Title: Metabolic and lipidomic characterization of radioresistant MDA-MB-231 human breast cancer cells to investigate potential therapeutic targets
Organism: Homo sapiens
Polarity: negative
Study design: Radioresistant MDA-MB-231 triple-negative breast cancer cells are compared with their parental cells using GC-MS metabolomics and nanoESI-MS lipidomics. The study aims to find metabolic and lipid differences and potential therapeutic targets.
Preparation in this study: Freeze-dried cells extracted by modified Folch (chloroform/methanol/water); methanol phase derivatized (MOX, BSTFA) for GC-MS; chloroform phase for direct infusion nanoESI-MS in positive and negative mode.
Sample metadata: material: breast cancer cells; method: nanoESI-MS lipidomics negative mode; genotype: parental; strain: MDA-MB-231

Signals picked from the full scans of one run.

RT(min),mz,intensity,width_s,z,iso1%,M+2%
1.73,558.8,5.9e3,7,-,-,-
1.73,509.1,5.8e3,9,1,46,-
1.73,747.6,5.3e3,3,-,-,-
1.73,885.6,7.2e3,3,-,-,-
1.73,610.8,5.7e3,20,-,-,-
1.74,536.2,5.5e3,6,-,-,-
1.74,565.1,1.1e4,7,-,-,-
1.75,561.2,6.7e3,8,-,-,-
1.75,584.9,1.2e4,13,-,-,-
1.75,587.2,6.6e3,2,-,-,-
1.75,595.2,5.8e3,11,-,-,-
1.75,608.8,6.0e3,22,-,-,-
1.75,610.4,5.4e3,3,-,-,-
1.75,608.6,5.3e3,1,-,-,-
1.75,584.5,9.4e3,7,-,-,-
1.76,536.3,7.2e3,5,-,-,-
1.76,594.2,9.1e3,4,-,-,-
1.76,562.3,7.1e3,3,-,-,-
1.77,587.0,7.6e3,8,1,50,-
1.77,887.6,5.5e3,6,-,-,-
1.77,885.6,7.8e3,6,-,-,-
1.77,592.2,5.2e3,9,-,-,-
1.78,563.2,1.5e4,1,-,-,-
1.78,787.3,5.7e3,5,-,-,-
1.78,537.1,1.1e4,7,-,-,-
1.78,564.3,9.0e3,10,-,-,-
1.78,586.9,7.3e3,9,-,-,-
1.79,564.8,9.0e3,5,-,-,-
1.79,534.7,6.7e3,1,-,-,-
1.80,786.8,5.4e3,6,-,-,-
1.81,563.0,1.5e4,9,-,-,-
1.81,584.2,6.1e3,2,-,-,-
1.81,594.2,9.3e3,9,-,-,-
1.81,788.0,5.9e3,6,-,-,-
1.81,608.3,5.4e3,5,-,-,-
1.81,610.0,5.3e3,8,-,-,-
1.81,610.3,5.2e3,2,-,-,-
1.82,562.3,6.9e3,2,-,-,-
1.82,564.7,7.6e3,2,-,-,-
1.82,536.3,6.1e3,4,-,-,-
